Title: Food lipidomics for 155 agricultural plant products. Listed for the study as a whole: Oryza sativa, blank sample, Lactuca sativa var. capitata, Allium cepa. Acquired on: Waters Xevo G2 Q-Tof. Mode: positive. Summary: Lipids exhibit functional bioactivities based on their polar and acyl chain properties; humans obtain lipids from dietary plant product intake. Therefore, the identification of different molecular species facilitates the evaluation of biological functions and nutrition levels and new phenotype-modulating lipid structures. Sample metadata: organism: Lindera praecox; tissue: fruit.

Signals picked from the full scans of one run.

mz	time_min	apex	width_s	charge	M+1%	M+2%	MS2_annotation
613.554	7.60	1.6e3	6	-	-	-
909.763	7.61	4.3e3	13	-	-	-
910.775	7.64	5.5e3	8	-	-	-
868.736	7.66	7.0e4	10	1	60	19	TG 52:6, C55H94O6 [M+NH4]+
1098.295	7.66	2.5e3	10	-	-	-
1054.295	7.68	6.5e4	7	1	104	98
1095.320	7.68	8.3e3	6	1	93	104
894.751	7.72	5.9e5	7	1	62	21
936.790	7.72	2.4e4	7	1	44	16
935.778	7.72	2.1e4	7	-	-	-
1010.832	7.72	3.8e3	8	1	74	25
964.792	7.72	3.3e3	8	-	-	-
983.619	7.72	2.1e3	6	-	-	-
1024.850	7.72	2.1e3	8	-	-	-
915.683	7.72	1.9e3	8	-	-	-
899.706	7.75	4.2e3	10	1	77	-
856.735	7.78	1.2e4	6	1	68	-	C54H98NO6+
880.715	7.80	4.5e4	6	1	64	-
882.741	7.80	2.0e4	9	1	50	-
863.689	7.80	4.7e3	8	-	-	-
197.082	7.80	3.6e3	8	-	-	-
972.587	7.80	2.3e3	6	-	-	-
921.748	7.81	1.2e4	11	-	-	-
920.766	7.81	5.9e3	8	-	-	-
969.584	7.81	3.0e3	8	-	-	-
690.504	7.81	2.8e3	65	-	-	-
924.785	7.81	2.7e3	16	-	-	-
844.735	7.85	1.2e4	6	1	56	14	C53H98NO6+
885.761	7.85	2.4e3	12	-	-	-
766.644	7.87	5.3e4	5	1	62	19
855.515	7.87	5.9e3	3	1	53	100
908.764	7.90	3.7e3	17	-	-	-
871.572	7.90	1.8e3	30	-	-	-
986.835	7.92	2.9e3	6	1	67	-
870.749	7.94	2.8e5	6	1	57	20	TG 52:5, C55H96O6 [M+NH4]+
911.777	7.94	1.6e4	7	-	-	-	C57H103N2O6+
912.788	7.94	1.6e4	7	1	52	16
940.790	7.94	3.9e3	9	1	40	-
875.712	7.94	3.2e3	10	1	83	-
896.765	7.98	5.3e5	7	1	60	21	C57H102NO6+
937.792	7.98	2.6e4	7	1	95	-	C59H105N2O6+
902.728	7.98	2.6e3	9	-	-	-
1026.869	7.98	1.9e3	9	-	-	-
924.799	8.01	5.3e3	12	1	76	-
966.814	8.01	4.1e3	8	1	59	-
1012.849	8.01	3.8e3	9	1	69	26
832.735	8.01	2.8e3	9	1	25	-
940.830	8.01	2.1e3	9	-	-	-
1128.315	8.03	4.9e4	8	1	112	109
1169.342	8.03	7.4e3	7	1	79	93
858.751	8.03	5.8e3	8	1	54	14
641.582	8.07	3.5e3	6	-	-	-
658.611	8.10	1.4e4	8	-	-	-	C43H80NO3+
923.789	8.10	5.8e3	8	-	-	-
699.639	8.10	2.6e3	4	-	-	-
963.822	8.11	1.6e3	5	1	94	-
884.768	8.13	1.0e4	9	1	61	-	C56H102NO6+
630.617	8.14	2.4e3	5	-	-	-
910.784	8.17	4.3e3	6	1	62	-
888.792	8.17	2.9e3	10	-	-	-
846.752	8.19	2.5e4	8	1	66	17	TG 50:3, C53H96O6 [M+NH4]+
877.726	8.20	4.2e3	7	-	-	-
988.852	8.20	3.9e3	6	1	65	32
886.782	8.20	3.5e3	11	1	90	-
873.663	8.20	1.8e3	7	-	-	-
872.767	8.23	3.2e5	6	1	59	20
914.806	8.23	2.1e4	6	1	45	10
913.795	8.23	1.8e4	7	-	-	-
942.817	8.23	3.5e3	9	1	89	30
928.812	8.23	1.8e3	9	-	-	-
893.701	8.23	1.8e3	8	-	-	-
1002.862	8.23	1.6e3	6	1	63	-
898.783	8.28	1.2e5	6	1	62	24	TG 54:5, C57H100O6 [M+NH4]+
939.810	8.28	7.9e3	7	-	-	-
968.822	8.28	1.8e3	9	1	71	24
940.824	8.29	9.8e3	7	1	49	-
903.739	8.29	3.8e3	8	-	-	-
926.824	8.29	3.4e3	13	1	66	-
1014.873	8.31	2.1e3	7	1	71	-
860.770	8.36	3.2e3	6	1	58	-
822.757	8.37	1.6e3	7	-	-	-
924.800	8.38	1.2e4	6	1	65	26	C59H106NO6+
966.838	8.38	1.6e3	6	1	47	54
1247.353	8.40	2.6e3	6	-	-	-
1202.335	8.42	3.8e4	6	1	118	-
1244.367	8.42	4.9e3	6	1	113	-
1243.364	8.42	3.9e3	7	-	-	-
1247.370	8.42	2.3e3	7	-	-	-
886.783	8.44	6.5e3	7	1	61	-
714.505	8.46	1.8e3	28	-	-	-
965.870	8.48	1.6e3	5	-	-	-
848.768	8.49	5.5e4	7	1	63	21	TG 50:2, C53H98O6 [M+NH4]+
890.810	8.49	8.4e3	7	1	43	11
889.795	8.49	5.5e3	8	-	-	-
853.724	8.49	2.4e3	7	1	57	17
912.799	8.49	2.0e3	5	-	-	-
874.779	8.55	5.1e4	6	1	65	21
916.820	8.55	6.5e3	6	1	42	31
917.807	8.55	1.8e3	8	-	-	-
879.743	8.55	1.8e3	6	-	-	-
880.740	8.55	1.7e3	5	1	16	-
902.803	8.57	3.8e3	12	1	37	28
915.812	8.57	3.7e3	7	-	-	-
687.651	8.57	2.8e3	8	-	-	-
686.638	8.58	6.1e3	5	-	-	-
690.497	8.58	1.9e3	6	-	-	-
713.657	8.59	2.3e3	6	1	45	-
690.613	8.66	2.5e3	7	1	45	-
941.820	8.66	2.2e3	7	-	-	-
943.833	8.66	1.9e3	7	-	-	-
900.793	8.67	1.6e4	9	1	59	-
942.838	8.67	3.0e3	7	1	51	-
968.846	8.69	2.0e3	7	1	57	-
926.810	8.70	1.1e4	5	1	67	26	C59H108NO6+
704.627	8.72	5.7e3	6	1	57	13
409.380	8.73	6.1e3	6	1	30	-
862.780	8.73	3.0e3	6	1	45	19
690.496	8.74	2.4e3	4	-	-	-
1321.369	8.76	2.6e3	5	-	-	-
1276.346	8.78	2.4e4	6	1	126	-
824.764	8.79	3.5e3	5	1	64	-
1317.371	8.79	2.8e3	4	1	126	-
850.781	8.84	4.0e3	7	1	61	28
952.823	8.85	1.8e3	8	1	73	-
690.507	8.86	1.6e3	3	-	-	-
690.503	8.89	2.3e3	13	-	-	-
714.501	8.89	1.6e3	5	-	-	-
1280.356	8.90	1.7e3	2	-	-	-
877.804	8.91	3.0e3	4	-	-	-
877.797	8.93	4.1e3	7	1	33	-
718.644	8.94	1.8e3	2	-	-	-
876.797	8.95	6.3e3	7	-	-	-
917.827	8.95	1.6e3	4	-	-	-
423.394	8.96	2.5e3	2	-	-	-
719.652	8.96	1.6e3	3	-	-	-
902.813	8.96	5.4e3	7	1	63	30
692.630	9.00	1.8e4	6	1	56	15	C47H82NO2+
397.381	9.00	9.3e3	7	1	35	4
395.365	9.00	2.9e3	7	1	21	-
876.803	9.00	2.1e3	2	-	-	-
940.833	9.07	1.6e3	4	1	60	25
714.500	9.07	1.7e3	15	1	55	-
409.381	9.09	6.2e3	6	1	34	8
707.650	9.09	2.5e3	6	-	-	-
706.645	9.10	5.2e3	6	-	-	-
928.830	9.12	2.2e3	9	-	-	-
1350.370	9.15	1.7e4	6	1	124	-
1392.391	9.16	2.5e3	7	1	107	-
1391.399	9.16	1.5e3	7	-	-	-
954.845	9.17	1.6e3	7	-	-	-
680.631	9.23	2.3e3	7	-	-	-
383.365	9.23	2.3e3	6	-	-	-
681.638	9.24	1.5e3	6	-	-	-
706.647	9.26	2.1e3	6	-	-	-
878.816	9.30	1.8e3	5	1	48	-
954.844	9.31	5.9e3	5	1	74	22
714.507	9.31	1.8e3	13	1	38	34
720.659	9.32	1.6e3	6	-	-	-
423.396	9.33	2.1e3	4	-	-	-
690.504	9.34	2.0e3	22	1	40	15
694.647	9.38	2.7e4	7	1	50	12	C47H80O2 [M+NH4]+
397.382	9.38	2.2e4	7	1	36	-
1371.268	9.38	4.0e3	6	1	106	47
736.689	9.38	2.0e3	9	-	-	-
904.840	9.42	1.9e3	7	-	-	-
904.826	9.43	1.5e3	8	1	52	29
1006.890	9.47	2.6e3	3	1	61	-
1425.397	9.52	1.5e4	7	1	112	94
1468.422	9.52	2.0e3	4	-	-	-
968.877	9.52	1.6e3	6	1	72	-
1424.394	9.53	1.0e4	7	-	-	-
968.865	9.57	1.6e3	4	-	-	-
998.890	9.61	1.6e3	4	-	-	-
998.904	9.62	1.5e3	4	1	48	-
956.863	9.62	5.5e3	5	1	61	26
957.865	9.64	3.6e3	3	1	40	-
714.507	9.77	1.5e3	6	-	-	-
690.506	9.78	1.6e3	3	-	-	-
983.880	9.79	3.0e3	5	1	34	10
970.878	9.87	2.2e3	5	1	74	-
1498.409	9.88	6.9e3	7	-	-	-
1540.442	9.89	1.7e3	5	-	-	-
1499.409	9.91	1.0e4	7	1	124	104
1541.439	9.93	1.5e3	6	-	-	-
932.860	9.93	2.1e3	6	-	-	-
984.892	10.10	4.7e3	4	1	62	-
391.284	10.17	1.8e3	4	-	-	-
1578.421	10.25	2.4e3	7	-	-	-
1575.425	10.25	8.4e3	6	-	-	-
1576.424	10.27	6.6e3	4	1	64	-
1572.424	10.28	5.3e3	6	1	155	-
1576.417	10.31	4.2e3	2	-	-	-
960.895	10.42	1.7e3	5	-	-	-
391.283	12.33	1.5e3	18	-	-	-
714.509	12.67	1.6e3	4	-	-	-
690.505	12.84	1.9e3	14	-	-	-
714.507	12.84	1.5e3	8	-	-	-
144.982	13.46	1.7e3	17	-	-	-
